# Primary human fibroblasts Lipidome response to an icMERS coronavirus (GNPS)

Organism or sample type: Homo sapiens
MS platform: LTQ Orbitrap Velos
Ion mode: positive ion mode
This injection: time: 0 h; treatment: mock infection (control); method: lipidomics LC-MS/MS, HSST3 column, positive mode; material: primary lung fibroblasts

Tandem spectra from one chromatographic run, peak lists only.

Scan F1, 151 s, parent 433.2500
141.142 45
169.071 35
208.981 73
210.993 131
288.958 49
307.313 40
317.131 54
319.020 147
320.949 999
322.079 78
322.930 839
323.951 73
335.256 64
344.188 36
345.177 40
370.268 46
375.379 67
377.380 31
397.372 85
398.325 70
415.272 322
416.310 338

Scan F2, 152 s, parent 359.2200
213.176 35
227.137 31
228.208 31
242.231 45
252.272 45
261.327 37
269.110 39
271.169 42
278.237 49
278.958 35
282.894 59
299.299 60
313.226 155
315.126 80
316.156 56
317.220 48
324.204 130
327.226 74
331.366 92
341.235 999
342.235 531

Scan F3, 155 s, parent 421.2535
235.228 40
243.125 44
291.235 64
292.185 41
297.169 52
302.095 41
323.149 72
326.255 45
347.400 43
358.257 76
359.279 41
361.277 65
363.244 104
375.270 66
376.239 152
377.206 72
385.314 215
399.426 73
403.342 999
404.261 338
412.108 142
412.835 180

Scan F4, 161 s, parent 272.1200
90.075 96
98.045 111
116.089 50
142.055 89
154.108 77
156.070 239
174.135 215
190.069 80
198.031 92
200.092 78
208.113 111
212.116 58
216.128 57
225.197 77
226.099 470
227.072 75
236.116 83
237.114 78
240.121 297
253.269 70
254.117 999
255.089 819

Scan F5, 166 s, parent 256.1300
156.138 126
174.149 999
256.131 237

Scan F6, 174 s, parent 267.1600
123.164 71
136.136 36
165.124 46
167.170 38
169.108 165
179.199 64
183.079 53
189.212 43
193.182 62
197.211 70
203.208 77
205.207 46
207.258 220
209.162 87
211.111 90
221.208 421
225.216 97
231.185 140
235.125 38
239.276 46
249.174 999
250.179 44

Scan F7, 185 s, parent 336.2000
97.052 143
99.110 96
101.033 224
111.131 73
115.030 191
123.066 215
131.127 79
139.053 104
155.094 71
157.094 77
169.030 338
201.074 119
222.180 80
251.166 338
261.187 74
285.182 73
291.211 85
300.282 82
301.175 391
304.194 84
318.233 999
319.209 812

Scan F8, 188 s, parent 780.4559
99.044 218
111.044 180
113.060 48
117.091 44
125.059 77
129.054 62
131.070 104
133.086 999
137.060 44
155.070 217
173.080 82
175.096 60
177.112 205
199.096 52
243.122 35
287.148 44

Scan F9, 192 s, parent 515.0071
104.992 357
186.995 999
268.998 536

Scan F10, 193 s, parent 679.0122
104.992 105
186.995 427
268.998 999

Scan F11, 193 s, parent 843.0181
515.040 270
597.095 62
679.057 999
761.049 375

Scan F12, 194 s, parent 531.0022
104.992 111
144.984 189
186.995 238
203.065 50
226.987 999
268.998 255

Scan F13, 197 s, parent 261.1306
151.123 228
153.086 115
155.189 293
175.182 139
179.033 503
184.177 157
191.200 189
197.171 111
201.182 276
205.259 149
212.101 170
213.235 145
215.197 208
217.189 275
220.268 119
225.181 90
226.218 78
229.179 289
231.111 90
233.156 84
243.118 999
244.239 643

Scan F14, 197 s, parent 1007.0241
273.057 732
434.060 268
439.257 261
443.256 271
484.357 363
491.199 408
619.364 610
633.387 260
700.801 379
705.617 999
725.429 755
741.092 694
782.520 528
798.849 261
839.623 403
842.632 634
909.651 363
921.539 639
945.568 303
972.455 407
976.485 452
988.640 715

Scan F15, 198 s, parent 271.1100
104.992 58
123.041 132
125.021 69
128.953 732
132.987 32
137.057 110
140.143 39
189.050 30
197.078 470
213.022 29
271.114 999

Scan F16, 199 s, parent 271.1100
83.119 62
122.980 157
125.071 103
137.028 341
178.930 31
181.120 43
189.140 32
197.101 999
212.171 30
225.176 63
235.219 42
239.116 145
243.213 37
252.297 31
253.177 283
254.168 48

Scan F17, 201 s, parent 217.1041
83.069 524
98.085 999
99.135 57
113.054 450
123.151 48
135.106 40
138.154 694
138.981 56
153.197 100
154.125 135
155.148 559
156.139 537
157.135 41
170.181 40
172.151 542
173.099 160
185.234 162
187.117 751
187.853 50
198.208 42
199.139 616
200.196 326

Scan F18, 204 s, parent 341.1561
123.010 60
137.024 205
179.035 77
181.110 117
183.056 126
193.092 345
209.156 926
223.071 158
225.123 61
235.099 104
237.209 58
245.102 69
253.101 227
259.174 56
263.098 75
267.100 834
269.154 60
281.082 280
297.103 135
309.253 119
323.064 999
324.132 85

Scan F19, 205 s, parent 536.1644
147.065 41
149.045 521
167.055 143
221.084 110
223.063 108
225.042 41
239.094 66
281.050 674
299.061 999
326.965 58
341.017 91
344.976 221
359.028 147
415.036 491

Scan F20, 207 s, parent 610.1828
149.045 153
167.055 41
221.084 266
239.094 163
266.998 44
281.050 132
285.009 271
299.061 218
344.975 45
355.069 999
400.984 112
415.035 102
418.994 65

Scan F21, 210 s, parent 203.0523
107.123 170
116.130 54
124.949 42
133.142 320
142.046 116
143.017 450
150.084 117
154.045 100
157.105 207
159.018 185
161.157 999
171.129 207
175.079 242
185.133 921
186.101 648
193.914 43

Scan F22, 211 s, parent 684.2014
149.044 503
167.055 123
207.031 33
221.084 370
223.063 62
225.042 382
239.094 219
266.998 62
281.050 142
285.009 358
299.061 210
324.986 84
341.017 567
342.995 33
344.973 31
355.069 295
359.027 999
400.983 130
418.994 85
429.086 56
475.005 42

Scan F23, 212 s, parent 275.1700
128.953 999
194.128 33
234.917 117

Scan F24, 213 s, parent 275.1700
59.054 999
107.038 54
123.113 39
142.034 61
144.163 33
160.010 49
164.029 49
179.200 65
199.081 40
200.187 36
204.087 104
215.023 201
217.214 40
218.233 122
219.052 134
229.201 149
231.161 121
232.149 31
240.293 65
257.146 733
258.314 707

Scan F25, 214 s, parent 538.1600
149.044 864
150.043 103
151.041 226
167.055 237
221.084 147
223.064 136
281.050 592
282.050 294
283.047 702
299.061 852
300.061 403
301.058 999
328.962 81
343.014 155
344.976 85
345.976 90
346.973 295
359.027 86
361.025 226
415.035 110
416.035 150
417.033 871

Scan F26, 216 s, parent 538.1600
281.129 57
282.071 53
283.082 125
505.160 374
521.142 999

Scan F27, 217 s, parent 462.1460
444.339 178
445.162 999
445.862 39
453.549 167

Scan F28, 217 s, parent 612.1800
149.045 272
167.055 55
221.084 294
222.084 66
223.081 131
239.094 190
241.091 56
281.051 133
282.051 54
283.048 72
285.009 217
286.009 91
287.006 187
299.061 196
300.062 78
301.058 138
355.069 599
356.070 369
357.067 999
402.982 131
417.034 114
420.991 85

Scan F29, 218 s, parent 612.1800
281.135 53
282.074 31
283.096 31
355.066 569
356.053 345
357.051 999
371.161 31
373.201 55
579.171 89
594.642 123
595.461 107
603.709 33

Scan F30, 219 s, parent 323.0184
133.021 100
155.162 78
173.102 118
209.127 162
217.168 157
221.021 159
223.132 103
235.074 200
239.121 825
251.140 89
253.225 74
261.231 120
263.234 221
265.187 213
277.309 196
279.243 80
280.199 157
287.252 111
291.229 112
304.209 242
305.171 999
306.151 82

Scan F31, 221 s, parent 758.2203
128.070 46
147.065 37
149.044 611
167.055 179
207.033 31
221.083 324
225.042 302
239.094 225
243.159 32
281.050 652
285.008 132
295.104 30
299.061 999
341.016 459
344.975 147
355.069 424
359.027 685
400.982 31
415.035 526
429.087 160
475.002 60
503.112 35

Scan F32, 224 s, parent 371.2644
89.016 36
133.032 119
171.119 999
177.095 130
221.103 44
265.144 51
283.104 62
327.186 53
353.206 81
362.372 213

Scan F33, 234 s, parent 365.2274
109.092 73
115.051 64
183.124 248
193.066 53
227.176 190
233.162 106
277.220 106
278.903 54
291.291 64
292.241 96
301.213 51
302.259 56
305.158 330
306.380 90
307.249 172
311.213 56
319.110 120
329.295 70
333.213 329
336.255 66
347.221 999
348.261 146

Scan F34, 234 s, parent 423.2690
118.150 353
133.085 999
150.855 420
161.088 384
221.150 524
245.745 389
363.187 325
365.164 426

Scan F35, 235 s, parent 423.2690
123.113 55
223.102 87
241.167 58
251.122 73
253.171 235
293.231 57
297.183 52
307.270 96
309.207 87
311.266 58
329.140 104
335.160 111
349.171 59
363.233 258
365.203 274
378.322 78
387.332 77
391.229 222
393.178 54
405.291 645
406.272 166
414.745 999

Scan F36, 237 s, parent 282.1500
133.049 999
133.085 866
139.072 39
140.143 77
146.081 35
151.072 42
177.075 419
177.112 601
221.101 41
221.150 65
222.154 139
264.158 31
265.127 742

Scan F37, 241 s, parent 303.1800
106.085 58
106.876 64
137.057 51
155.068 66
157.197 50
163.071 142
172.169 56
229.088 44
229.097 46
231.132 198
239.122 93
243.132 56
285.146 52
291.046 47
303.176 999

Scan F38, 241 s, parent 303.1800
156.148 44
228.243 32
229.262 67
239.263 75
240.235 48
243.154 44
245.273 33
255.219 53
257.301 45
261.214 50
267.219 36
268.211 41
271.115 999
285.135 310
286.259 147

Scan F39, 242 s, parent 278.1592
97.111 72
99.125 67
115.155 147
125.030 130
129.151 191
142.999 296
174.195 85
183.154 131
185.161 76
187.239 80
192.221 226
201.160 72
202.188 111
203.125 67
204.126 343
215.125 780
218.167 96
220.211 76
243.155 433
246.169 158
260.144 999
261.149 665

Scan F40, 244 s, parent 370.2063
89.030 64
133.081 88
177.120 183
221.093 61
265.159 237
353.221 999
353.899 60

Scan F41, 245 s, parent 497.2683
165.068 42
195.087 197
227.121 40
239.139 68
241.141 31
271.173 370
315.177 133
433.255 60
465.295 999
488.140 46

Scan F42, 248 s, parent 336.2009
97.056 69
101.077 81
113.082 49
115.051 223
123.017 371
125.153 49
140.963 71
155.164 72
156.999 44
169.141 138
173.068 99
201.130 106
242.953 121
251.169 108
261.176 172
273.208 50
291.151 165
300.216 77
301.138 453
304.115 46
318.192 390
319.167 999

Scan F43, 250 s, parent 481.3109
123.016 66
157.083 140
181.146 44
215.138 59
295.254 33
335.356 40
351.390 33
353.368 95
367.242 174
368.258 97
369.301 334
387.196 360
393.227 45
405.220 313
417.273 31
421.375 34
423.355 141
449.329 91
462.276 39
463.444 247
464.450 155
472.848 999

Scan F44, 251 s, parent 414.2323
89.034 35
133.084 123
177.060 74
221.087 147
265.198 73
309.172 180
353.236 38
396.428 41
397.266 999

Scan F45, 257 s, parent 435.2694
229.220 102
250.104 168
293.271 463
294.270 122
315.930 225
321.032 190
322.988 258
325.019 156
329.270 143
338.395 221
359.395 215
360.417 154
361.301 107
363.347 108
375.296 193
377.358 252
382.176 229
399.370 125
403.252 205
417.350 699
418.403 144
426.458 999

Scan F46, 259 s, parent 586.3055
99.044 474
102.091 558
111.044 558
113.059 143
125.059 202
129.054 173
131.070 232
133.049 127
133.085 999
137.059 128
155.070 718
173.080 195
175.096 122
177.112 179
184.169 277
199.096 203
202.107 277
284.185 438
285.189 243
385.269 252
386.272 199
402.211 106

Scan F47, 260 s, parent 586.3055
284.147 101
285.167 90
287.057 43
305.206 52
331.134 35
349.217 38
385.292 35
386.235 47
393.175 103
403.237 30
437.249 48
468.435 53
481.259 185
485.375 75
486.410 129
525.327 38
551.326 47
568.506 59
569.322 999

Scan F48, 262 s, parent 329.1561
123.006 102
137.012 279
137.991 52
139.052 73
165.022 34
181.054 190
183.038 288
195.051 160
197.080 539
237.169 31
239.058 70
251.085 34
253.049 40
255.083 999
269.111 154
311.169 108

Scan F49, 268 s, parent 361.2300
122.937 103
139.143 109
155.123 229
169.174 106
197.119 352
209.042 104
211.080 279
213.114 125
229.102 220
255.065 318
269.168 200
271.180 117
287.187 559
298.185 146
303.164 123
315.262 149
316.229 206
325.155 146
326.192 123
329.138 511
343.161 999
344.192 377

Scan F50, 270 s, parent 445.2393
122.976 54
137.009 113
181.072 281
183.039 100
195.079 667
197.125 60
237.131 139
239.096 147
253.140 665
255.118 112
297.220 62
311.192 325
313.178 577
353.199 50
371.199 999
371.805 57
385.290 150
387.227 52
413.307 60
427.309 93
428.279 62
429.124 488

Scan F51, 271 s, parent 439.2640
193.139 58
196.246 63
209.143 97
210.194 169
213.180 71
227.238 107
230.274 70
251.177 66
281.136 79
307.259 144
309.236 84
325.121 74
351.207 157
363.233 148
365.288 145
379.205 406
381.340 195
403.336 88
407.227 186
409.328 57
421.310 999
422.386 137

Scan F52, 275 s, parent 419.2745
137.104 125
197.087 134
211.093 234
213.074 365
227.174 345
255.140 316
269.195 275
271.160 453
275.149 293
287.201 364
293.250 117
313.219 250
315.189 119
327.362 189
329.218 226
345.215 665
359.219 140
361.316 145
387.271 450
389.231 558
401.222 999
402.268 271

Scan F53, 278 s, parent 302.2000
125.155 43
139.102 38
141.112 37
157.103 49
169.215 49
179.205 41
184.177 79
202.133 108
203.157 44
207.156 62
223.236 47
227.170 67
239.147 248
242.268 54
249.188 52
256.178 53
257.218 115
267.186 410
270.207 109
272.289 55
284.235 274
285.189 999

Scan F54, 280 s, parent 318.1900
97.037 119
99.024 152
101.048 75
102.070 257
103.081 111
109.119 76
111.109 57
113.064 107
115.105 56
123.063 116
127.089 71
141.116 57
155.006 74
157.006 329
169.080 132
183.053 58
241.115 65
243.237 83
255.125 128
283.105 262
300.286 251
301.140 999

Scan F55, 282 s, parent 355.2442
165.107 54
195.141 573
209.098 38
241.157 999
241.766 77
277.203 144
285.137 788
285.742 42
309.261 52
323.214 90
337.243 82

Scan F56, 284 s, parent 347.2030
153.157 54
183.221 62
185.212 68
215.092 63
219.088 84
237.231 165
243.138 70
257.124 69
270.260 146
271.282 61
273.006 131
275.206 142
287.219 195
289.267 167
303.189 60
304.189 130
311.288 170
312.216 92
315.245 645
319.240 124
329.175 999
330.187 411

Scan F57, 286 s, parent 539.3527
123.014 215
137.057 57
157.030 86
181.026 307
215.046 619
281.121 43
281.984 64
282.963 79
284.048 74
409.244 122
411.305 99
427.311 124
429.268 48
445.220 590
463.225 971
479.369 47
480.794 67
481.410 255
506.118 356
507.316 56
521.486 280
522.164 999

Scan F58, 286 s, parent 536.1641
147.065 43
149.044 535
167.055 123
221.084 103
223.063 106
225.042 34
239.094 81
281.050 647
299.061 999
326.964 55
341.017 102
344.975 195
359.027 169
415.035 476

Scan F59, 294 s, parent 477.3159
197.051 184
211.070 286
255.111 563
269.039 385
271.077 463
285.121 207
295.147 437
329.202 347
345.128 233
367.181 186
383.178 388
385.366 169
401.196 358
403.206 543
417.221 166
419.341 284
443.317 191
445.283 858
458.327 174
459.311 999
460.330 756
468.495 220

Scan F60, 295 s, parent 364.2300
95.120 79
97.070 112
99.087 211
111.095 98
113.069 356
115.081 88
123.076 182
156.874 116
167.132 108
169.219 82
248.227 77
290.184 171
293.242 92
294.221 82
301.196 154
304.243 142
306.221 84
319.256 103
329.218 227
332.322 112
346.271 999
347.207 517

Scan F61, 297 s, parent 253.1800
113.059 33
151.072 996
183.099 999
195.101 42
221.150 74
235.132 56
235.168 44
253.177 509

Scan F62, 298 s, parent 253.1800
123.101 32
151.080 96
183.073 999
193.106 56
195.111 80
207.142 45
217.127 71
221.109 254
235.116 688
235.797 61

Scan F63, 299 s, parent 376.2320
106.881 519
113.061 511
120.113 430
123.081 595
140.145 407
151.071 999
152.994 440
191.074 376
264.945 372
281.115 547
294.185 563
313.101 598
319.156 464
345.133 764
359.186 558
